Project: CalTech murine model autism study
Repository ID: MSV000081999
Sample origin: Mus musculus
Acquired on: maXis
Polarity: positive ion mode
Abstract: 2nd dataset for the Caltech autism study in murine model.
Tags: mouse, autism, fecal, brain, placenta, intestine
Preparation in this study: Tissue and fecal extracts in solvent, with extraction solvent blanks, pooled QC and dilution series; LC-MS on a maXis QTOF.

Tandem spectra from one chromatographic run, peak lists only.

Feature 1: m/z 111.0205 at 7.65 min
strong (>30%): 106.0155 99.0129 97.0100 96.0099 87.0034
medium (5-30%): 109.0354 109.0157 108.9863 108.0372 100.0116 97.9944 93.0052 86.9354

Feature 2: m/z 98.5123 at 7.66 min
strong (>30%): 87.0045
medium (5-30%): 97.0107 96.0101 95.0578

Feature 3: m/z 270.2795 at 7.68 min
strong (>30%): 270.2786
medium (5-30%): 221.1093

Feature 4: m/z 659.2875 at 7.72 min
strong (>30%): 659.2891
weak (<5%): 655.7697 642.5706 639.3080 624.3660 612.8087 581.4070 526.3217 504.6792 465.0735 423.3632 414.0429 402.2785 399.2470 399.0400 394.0871 359.2376 343.1896 331.2077 300.2955 299.2555 291.0139 278.0545 272.2889 259.1570 257.1205 186.0512 159.9756

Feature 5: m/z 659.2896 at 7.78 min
strong (>30%): 659.2863
medium (5-30%): 657.4738 655.5567 615.1509 602.4277 583.2011 571.0143 563.5044 543.0995 513.0226 466.2149 441.3059 413.2179 407.3166 392.3051 352.0268 341.7320 311.1960 302.1840 297.0027 253.0816 224.0502 213.9285 184.0772 173.0203 157.1038 155.0101 86.1024

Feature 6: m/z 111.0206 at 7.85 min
strong (>30%): 106.0152 99.0117 98.0179 96.0099 87.0043 79.0184
medium (5-30%): 111.0207 109.0858 109.0212 108.0191 105.0155 97.0097 88.0279 86.9916 77.9992

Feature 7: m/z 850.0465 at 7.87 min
strong (>30%): 807.9973
medium (5-30%): 850.0464 816.9404 808.9914 808.4725 807.7730 747.6796 720.2756 686.6303 675.9815 668.5013 667.4597 563.9845 560.8990 548.4119 533.8487 453.9514 451.9440 404.2477 385.2713 385.1721 350.9094 350.1914 331.2205 307.1008 281.1585 259.1177 184.0725

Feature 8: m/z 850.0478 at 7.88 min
strong (>30%): 850.0511 808.0021
medium (5-30%): 848.4539 847.4445 846.5170 832.4402 830.4551 716.9147 691.9608 675.9849 666.6279 570.2587 563.9696 553.2415 532.2271 519.2224 457.7610 399.9656 396.2549 385.2624 282.2812 227.9239 226.0473 198.9777 196.8169 184.0717 142.9522 111.9725

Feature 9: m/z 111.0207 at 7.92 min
strong (>30%): 99.0159 98.0065 97.0097 96.0092 88.0037 87.0050 82.9976
medium (5-30%): 109.0179 88.0238 83.0883

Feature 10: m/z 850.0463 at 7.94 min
strong (>30%): 808.0032
medium (5-30%): 850.0557 850.0382 848.4816 846.5941 846.4832 830.5567 810.0084 809.0035 808.8728 754.6794 718.2665 695.9506 685.6570 581.8777 516.1862 508.2168 386.3389 385.2797 363.9505 359.9567 337.0792 327.2144 223.1485 216.0987 184.0721 138.0607 136.9969

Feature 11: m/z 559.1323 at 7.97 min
strong (>30%): 559.1299
medium (5-30%): 299.0613
weak (<5%): 556.4886 556.3697 539.3867 468.8221 420.1089 418.7516 395.2356 374.1021 357.0750 356.0649 301.0651 270.1699 252.9644 240.0871 235.9400 230.0238 227.0440 226.0332 225.0410 225.0124 211.0053 209.0088 204.1117 148.0617 140.1220 124.0851

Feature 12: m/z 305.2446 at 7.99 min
strong (>30%): 305.2471
medium (5-30%): 303.2287 250.0234 212.2310 204.1786 180.0234 179.1399 169.1155 149.1338 142.9929 76.0161

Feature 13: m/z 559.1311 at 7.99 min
strong (>30%): 559.1285
medium (5-30%): 557.2903 418.7379 418.2624 415.7504 413.2264 373.0805 358.1658 319.0713 311.1301 310.9679 305.3802 301.0749 285.0272 284.0224 279.2242 226.0428 225.0538 220.9178 214.0107 194.9659 163.0156 90.9687
weak (<5%): 519.2692 447.1106 361.0191 227.0341 203.0133

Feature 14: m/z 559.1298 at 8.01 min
strong (>30%): 559.1274
medium (5-30%): 556.4507 553.9688 521.2863 489.3634 478.3239 464.3000 443.0865 419.3396 408.9002 396.7616 375.1032 370.9618 359.1606 339.2201 322.1501 282.0530 267.9982 266.9953 237.1136 231.0411 228.9970 225.0415 224.0650 223.0637 191.9321 169.9606 81.0717

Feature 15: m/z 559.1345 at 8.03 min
strong (>30%): 559.1350
medium (5-30%): 530.1497 511.3878 499.2852 491.4023 481.3374 433.4940 373.2588 371.0977 361.1949 357.0634 351.2313 346.1362 324.1361 323.0550 301.2176 287.0095 253.0531 249.1562 226.0425 220.9104 216.0629 198.9777 183.0340 182.0991 166.0620 164.0179 137.1343

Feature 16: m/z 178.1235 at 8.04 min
strong (>30%): 178.1247
medium (5-30%): 172.9921 137.1036 119.0491 101.0031
weak (<5%): 160.0633 92.0606

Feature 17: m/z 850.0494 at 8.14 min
strong (>30%): 850.0519 807.9985
medium (5-30%): 848.4981 846.6044 846.5341 809.2361 809.0032 807.8807 795.5112 686.5299 675.9870 655.9792 630.4385 597.4888 570.1093 467.1574 459.2620 431.9461 385.2794 357.2275 311.9872 274.0038 221.2320 184.0671 184.0471 181.0928 175.0935 154.1317

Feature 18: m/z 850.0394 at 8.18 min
strong (>30%): 850.0426 808.0038 675.9828
medium (5-30%): 806.5101 781.4537 780.5408 728.5598 722.4256 709.3970 667.6502 666.6512 596.7300 589.2280 563.9772 529.2355 523.2723 515.9669 504.3473 469.7959 385.2771 341.8633 305.9847 300.2926 299.9260 242.9060 204.9045 198.1467 186.0732

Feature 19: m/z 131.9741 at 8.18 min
strong (>30%): 125.9611 120.0250 111.0185 102.0166 97.0082

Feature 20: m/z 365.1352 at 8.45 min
strong (>30%): 365.1382 149.0260
medium (5-30%): 363.2885 353.7076 339.2244 300.7256 287.1316 243.1016 227.9514 226.9526 213.0446 159.1146 157.0367 151.1469 99.1218

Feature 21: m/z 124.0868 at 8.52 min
strong (>30%): 124.0884
medium (5-30%): 116.9763
weak (<5%): 111.0388 83.0604

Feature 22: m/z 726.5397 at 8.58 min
strong (>30%): 726.5488 361.2733 184.0734
medium (5-30%): 724.5281 668.4977 667.4681 650.3334 587.5334 585.5242 584.4998 583.5090 542.5055 523.4753 398.7567 365.2686 364.2912 364.2608 363.2862 337.2714 313.2754 302.0943 289.2545 284.2970 279.2674 254.9971 146.9799 95.0887 85.1009

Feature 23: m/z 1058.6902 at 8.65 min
strong (>30%): 573.5296 572.5224 554.5194 282.2770 264.2727
medium (5-30%): 1058.6770 1056.5780 898.6336 897.6534 896.6378 736.8488 734.5787 668.4891 585.9507 574.5317 573.6575 555.5151 537.4996 536.4910 532.5834 489.4154 300.2898 283.2859 270.2760 266.2557 265.2689 265.2397 252.2681

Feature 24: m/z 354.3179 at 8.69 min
strong (>30%): 354.3206 331.3077
medium (5-30%): 352.3094 335.2342 334.1111 332.2909 316.1045 313.3332 313.2867 312.3378 310.9434 292.0656 279.0125 258.2498 251.0750 250.1252 238.0702 225.8905 167.0345 162.1371 155.9063 135.0867 131.0925 129.8848 117.9789 104.9906 87.0251 85.0486

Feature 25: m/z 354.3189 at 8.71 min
strong (>30%): 354.3168 331.3012 184.0716
medium (5-30%): 338.1985 334.1144 332.3087 329.1272 323.2554 316.0927 307.2536 305.0035 285.8325 265.2687 253.2881 243.0094 240.0710 208.2088 179.1023 160.0335 147.0795 132.9903 132.0851 131.0905 117.0722 103.0569 93.0350 77.0379 75.0275

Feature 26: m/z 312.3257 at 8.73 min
strong (>30%): 312.3286
medium (5-30%): 278.1827 275.0990 275.0388 274.1031 271.2903 251.1421 242.2817 237.1048 187.1108 174.0407 165.0235 155.0369 136.0713 86.8896
weak (<5%): 310.2614 267.8739 254.1053 250.0876 215.0829 124.0902 89.0473

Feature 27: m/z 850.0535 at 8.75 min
strong (>30%): 850.0514 809.0114 808.0004 184.0760
medium (5-30%): 848.5231 847.5538 780.5545 685.6570 675.9897 660.3593 597.4758 543.9606 526.5054 521.2485 503.3357 488.2174 481.8986 431.9409 420.2052 385.2794 310.3238 277.1583 266.2513 243.9399 203.0698 146.9821 107.0865 81.0676

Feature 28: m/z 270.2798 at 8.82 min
strong (>30%): 270.2827
medium (5-30%): 252.1309 241.0865 228.0634 223.7950 201.1353 84.0793
weak (<5%): 227.1293 216.7846 179.1676

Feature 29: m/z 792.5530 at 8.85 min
strong (>30%): 792.5608 651.5395 184.0745
medium (5-30%): 790.5415 789.5560 758.5764 654.5571 653.5468 652.5438 650.5148 649.5066 185.0770 164.0121 133.1040 125.0000
weak (<5%): 790.4526 790.0485 781.5516 748.5294 653.4297 566.6065 548.4279 461.7085 341.3035 310.3161 184.0366 146.0007 144.0975

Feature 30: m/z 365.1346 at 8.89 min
strong (>30%): 365.1376
medium (5-30%): 331.1598 280.2460 239.0578 190.8771 184.0715 143.0847 131.0686
weak (<5%): 318.8851 185.1183

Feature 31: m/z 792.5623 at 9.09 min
strong (>30%): 792.5579 651.5308 184.0736
medium (5-30%): 790.5461 654.5510 653.5447 652.5366 185.0760
weak (<5%): 790.4716 780.5340 748.4717 737.4648 716.6439 653.4592 599.4936 574.4294 502.3235 387.1953 381.3318 355.2737 311.2607 212.1567 211.0749 206.1603 155.0836 131.0867 123.1310 119.0848

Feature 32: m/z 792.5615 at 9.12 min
strong (>30%): 792.5636 651.5309 184.0736
medium (5-30%): 790.5649 654.5509 653.5479 652.5408 354.2801 185.0742 125.0006
weak (<5%): 789.6707 748.4928 747.5021 730.4854 655.5600 649.5145 641.1830 627.5350 597.4785 478.3329 291.2785 234.1262 217.0782 187.1453 146.9813 133.0997 117.0680 86.0966

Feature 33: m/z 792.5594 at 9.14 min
strong (>30%): 651.5351 184.0739
medium (5-30%): 792.5698 790.5497 789.5557 780.5435 653.5431 652.5249 341.3055
weak (<5%): 790.4746 788.5487 747.4937 730.4886 655.5640 654.5479 650.5236 486.2809 354.2798 274.0851 266.9951 185.0736 157.1029 151.1483 145.9959 124.1223 95.0859 83.0850 77.9541

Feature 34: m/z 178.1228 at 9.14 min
strong (>30%): 178.1239
medium (5-30%): 147.0656 119.0489 101.0048

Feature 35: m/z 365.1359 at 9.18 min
strong (>30%): 365.1364
medium (5-30%): 363.2715 363.2021 363.1760 350.3326 347.2773 331.2856 307.1754 264.8882 250.1608 227.9556 217.0826 209.0367 202.8950 184.8969 95.0108 90.9774
weak (<5%): 313.1496

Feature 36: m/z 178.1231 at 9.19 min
strong (>30%): 178.1243
medium (5-30%): 151.0872 147.0407 136.0351 126.0670 119.0488

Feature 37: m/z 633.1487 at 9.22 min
strong (>30%): 633.1491
medium (5-30%): 374.1024 373.0943 372.0937 356.0632 301.0537 225.0561 223.0680 210.2345
weak (<5%): 615.2810 571.3736 446.1261 372.3373 365.0310 361.0221 357.0737 297.0834 238.8776 236.2139 227.0422 226.0552 209.0101 190.9959 184.0743 167.0608 133.0851 115.0778 104.1046

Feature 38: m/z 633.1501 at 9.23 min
strong (>30%): 633.1483
medium (5-30%): 373.0987
weak (<5%): 631.4731 630.5340 630.4449 628.4153 571.3593 447.1241 404.7094 390.1216 375.1040 374.0993 372.0976 371.1029 361.0323 357.0609 356.0726 355.0617 301.0604 299.0656 287.0074 265.0166 264.0271 225.0556 224.0632 223.0627 213.1710 133.0613

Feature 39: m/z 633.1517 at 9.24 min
strong (>30%): 633.1503
weak (<5%): 631.4503 630.4465 621.3530 617.3547 554.8939 447.1201 446.1225 385.1974 374.0964 373.0991 372.1065 371.1021 359.0279 357.0673 356.0702 355.0743 301.0651 288.0039 286.0117 253.0448 243.1718 225.0647 225.0481 224.0650 223.0600 194.7925 145.0493

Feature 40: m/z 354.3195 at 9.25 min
strong (>30%): 332.3080 331.2984 117.0759
medium (5-30%): 349.3143 343.7930 334.3151 324.9855 314.2922 314.1879 313.2922 312.3269 285.2505 269.2371 260.0333 253.2362 236.8829 226.0692 184.0697 177.1427 139.1495 138.0453 132.0849 121.1051 114.0774 107.0476 85.0664 77.0044 75.0269

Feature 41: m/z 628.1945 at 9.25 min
strong (>30%): 445.1158 371.0995 355.0734 299.0605 285.0089 225.0456 223.0621
medium (5-30%): 628.2001 446.1278 429.1026 372.0962 360.0276 359.0270 357.0698 356.0780 298.0794 297.0858 284.0209 281.0542 267.0103 241.0778 227.0235 226.0484 224.0736 172.0170 171.0081 167.0543 91.0576

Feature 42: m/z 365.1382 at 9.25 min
strong (>30%): 365.1336
medium (5-30%): 363.1759 336.7824 309.2764 281.2283 247.1333 232.9319 217.0301 209.1284 188.8244 176.9662 159.1188 89.0613 84.0808
weak (<5%): 253.1634 167.1059

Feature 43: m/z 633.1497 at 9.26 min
strong (>30%): 633.1537
medium (5-30%): 630.4497 374.0982 373.0999 223.0606
weak (<5%): 631.4423 630.3890 618.5512 573.2565 572.3782 450.2851 446.1153 408.2580 381.0509 380.7356 372.1264 372.0856 357.0710 356.0656 301.0540 300.0614 298.0927 231.9657 225.0474 219.1757 151.0442 115.0676 104.1105

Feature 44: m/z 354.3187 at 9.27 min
strong (>30%): 354.3184 331.3033 313.2919
medium (5-30%): 350.2676 335.3307 334.0442 332.3023 331.2484 316.1053 312.3281 293.2887 290.8769 262.2536 252.9728 240.9302 238.0685 189.1682 188.1327 184.0733 179.0331 154.0941 149.0997 131.0891 117.0798 85.1035 79.0017 77.0047 75.0256

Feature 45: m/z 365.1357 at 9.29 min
strong (>30%): 365.1375
medium (5-30%): 363.3082 363.2603 362.7045 342.9897 339.1574 335.1006 264.2593 245.1276 213.0585 171.0151 164.0300 155.0864 139.1151 127.0427 121.0866 99.1192

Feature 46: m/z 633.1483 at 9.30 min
strong (>30%): 633.1493
medium (5-30%): 631.4221 630.4440 552.2599 454.0002 447.1160 426.4120 405.0247 374.0723 373.2296 373.0937 363.0134 358.0691 357.0678 356.2410 297.0751 286.9984 285.0260 250.9587 225.0428 184.8890 184.0741 166.0638
weak (<5%): 604.5787 569.0648 432.0815 306.2437 168.9678

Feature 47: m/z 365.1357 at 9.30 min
strong (>30%): 365.1380
medium (5-30%): 363.0471 359.2516 297.0690 279.9610 264.2585 237.1270 235.1447 184.0714 117.0246 114.9553
weak (<5%): 327.2012 90.9767

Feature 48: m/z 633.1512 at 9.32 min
strong (>30%): 633.1499
medium (5-30%): 631.4501 373.0965 371.0999 359.0687 357.0652 232.0559
weak (<5%): 630.4165 600.8655 583.9548 560.4901 557.2796 484.2017 474.3062 469.2563 432.0865 420.7519 403.8848 383.3050 359.0193 299.0919 287.0142 285.0039 268.9971 213.0097 186.0811 158.9662 104.1105

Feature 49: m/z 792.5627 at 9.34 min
strong (>30%): 792.5645 651.5335 184.0744
medium (5-30%): 790.5483 654.5435 653.5472 652.5401 649.5107 185.0756 145.1016 86.0947
weak (<5%): 789.5540 788.5540 650.5076 627.5510 590.8633 575.4985 470.6913 354.2674 342.3024 309.2640 189.1254 186.0766 184.1574 168.0813 166.0655 157.1087 131.0818

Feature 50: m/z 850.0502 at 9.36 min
strong (>30%): 850.0496 808.0040
medium (5-30%): 847.6037 846.4002 808.9811 807.7217 804.5930 797.8542 780.5524 721.4507 719.4828 685.6678 684.6390 684.5578 675.9765 667.6351 666.6315 575.5134 547.7333 503.3309 345.2569 339.8831 310.3141 299.9298 266.9379 185.0847 184.0712 97.0674

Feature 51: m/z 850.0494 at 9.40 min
strong (>30%): 850.0374 808.9940 807.9981
medium (5-30%): 848.5313 847.5663 847.4827 810.0014 809.7664 788.5324 781.5589 721.4496 684.6517 668.6677 666.6497 649.5311 548.5382 537.2494 499.8578 465.2314 385.2664 306.9701 305.9828 305.9557 295.9802 227.9249 215.9170 204.9739 106.0716
